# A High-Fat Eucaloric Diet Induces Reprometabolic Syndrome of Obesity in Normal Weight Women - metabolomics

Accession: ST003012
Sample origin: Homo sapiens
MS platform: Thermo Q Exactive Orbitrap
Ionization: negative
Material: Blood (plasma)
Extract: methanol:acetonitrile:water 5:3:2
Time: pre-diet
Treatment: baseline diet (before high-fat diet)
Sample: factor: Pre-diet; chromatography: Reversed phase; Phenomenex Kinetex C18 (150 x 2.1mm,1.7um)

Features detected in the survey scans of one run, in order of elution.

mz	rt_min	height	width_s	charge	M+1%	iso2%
403.951	0.59	1.3e5	3	-	-	-
217.003	0.59	1.3e5	2	-	-	-
127.014	0.59	1.2e5	3	-	-	-
172.946	0.59	1.2e5	2	-	-	-
121.013	0.59	1.1e5	1	-	-	-
171.027	0.59	1.1e5	1	-	-	-
138.030	0.59	1.1e5	6	-	-	-
155.045	0.59	1.0e5	6	-	-	-
213.880	0.59	9.8e4	3	-	-	-
343.047	0.59	9.6e4	2	-	-	-
189.087	0.59	9.2e4	3	-	-	-
139.001	0.59	8.7e4	1	-	-	-
169.863	0.59	8.3e4	1	-	-	-
172.993	0.59	7.8e4	1	-	-	-
150.066	0.59	7.7e4	3	-	-	-
138.066	0.59	6.6e4	2	-	-	-
84.019	0.59	6.4e4	3	-	-	-
255.233	0.59	4.9e4	3	-	-	-
158.045	0.59	4.6e4	1	-	-	-
147.065	0.60	4.4e5	1	-	-	-
135.970	0.60	4.0e5	1	-	-	-
177.033	0.60	3.8e5	1	-	-	-
150.889	0.60	3.6e5	1	-	-	-
137.891	0.60	3.4e5	2	-	-	-
112.984	0.60	3.2e5	1	-	-	-
73.028	0.60	2.4e5	2	-	-	-
254.990	0.60	2.4e5	1	-	-	-
220.028	0.60	2.0e5	1	-	-	-
87.044	0.60	1.9e5	9	-	-	-
165.004	0.60	1.9e5	2	-	-	-
154.025	0.60	1.8e5	1	-	-	-
134.035	0.60	1.7e5	7	-	-	-
143.045	0.60	1.6e5	8	-	-	-
112.987	0.60	1.5e5	1	-	-	-
260.024	0.60	1.5e5	1	-	-	-
152.886	0.60	1.3e5	1	-	-	-
157.011	0.60	1.1e5	1	-	-	-
318.015	0.60	1.1e5	2	-	-	-
235.974	0.60	1.1e5	2	-	-	-
198.028	0.60	1.1e5	1	-	-	-
138.889	0.60	1.0e5	1	-	-	-
124.039	0.60	1.0e5	1	-	-	-
185.092	0.60	9.9e4	1	-	-	-
158.892	0.60	9.6e4	38	-	-	-
142.050	0.60	9.0e4	3	-	-	-
133.049	0.60	9.0e4	1	-	-	-
112.039	0.60	8.7e4	13	-	-	-
169.061	0.60	8.0e4	2	-	-	-
118.040	0.60	7.4e4	7	-	-	-
267.967	0.60	6.8e4	1	-	-	-
127.039	0.60	6.5e4	2	-	-	-
236.971	0.60	5.3e4	1	-	-	-
221.958	0.60	4.9e4	2	-	-	-
321.966	0.61	3.3e5	2	-	-	-
187.097	0.61	2.6e5	1	-	-	-
181.050	0.61	2.3e5	1	-	-	-
162.893	0.61	1.9e5	52	-	-	-
160.892	0.61	1.3e5	52	-	-	-
323.963	0.61	1.0e5	2	-	-	-
161.893	0.61	7.9e4	53	-	-	-
84.989	0.61	7.3e4	2	-	-	-
131.070	0.61	3.7e5	2	-	-	-
172.957	0.61	3.3e5	2	-	-	-
194.905	0.61	2.2e5	2	-	-	-
172.097	0.61	2.2e5	1	-	-	-
346.011	0.61	1.9e5	9	-	-	-
283.994	0.61	1.6e5	9	-	-	-
260.999	0.61	1.4e5	2	-	-	-
244.998	0.61	1.2e5	2	-	-	-
383.967	0.61	9.4e4	4	-	-	-
100.984	0.61	7.4e4	2	-	-	-
150.022	0.61	6.7e4	2	-	-	-
240.871	0.61	4.3e4	1	-	-	-
154.946	0.61	3.9e4	1	-	-	-
118.950	0.61	3.2e4	1	-	-	-
95.979	0.62	1.3e5	3	-	-	-
71.012	0.62	4.3e5	2	-	-	-
121.028	0.62	3.6e5	3	-	-	-
167.043	0.63	3.4e5	3	-	-	-
243.039	0.63	2.7e5	2	-	-	-
249.021	0.63	1.7e5	1	-	-	-
205.017	0.63	1.5e5	2	-	-	-
411.004	0.63	1.4e5	2	-	-	-
181.965	0.63	1.4e5	1	-	-	-
181.038	0.63	1.3e5	1	-	-	-
79.956	0.63	1.2e5	2	-	-	-
241.999	0.63	8.7e4	8	-	-	-
285.002	0.63	8.0e4	9	-	-	-
214.048	0.63	4.7e4	1	-	-	-
230.992	0.63	4.7e4	2	-	-	-
292.059	0.64	1.9e5	1	-	-	-
274.141	0.64	7.2e4	2	-	-	-
125.006	0.64	6.3e4	1	-	-	-
206.010	0.64	4.4e4	2	-	-	-
323.110	0.64	4.3e5	2	-	-	-
159.029	0.64	4.1e5	2	-	-	-
117.018	0.64	4.1e5	2	-	-	-
213.017	0.64	3.5e5	2	-	-	-
130.050	0.64	3.4e5	3	-	-	-
125.023	0.64	3.3e5	2	-	-	-
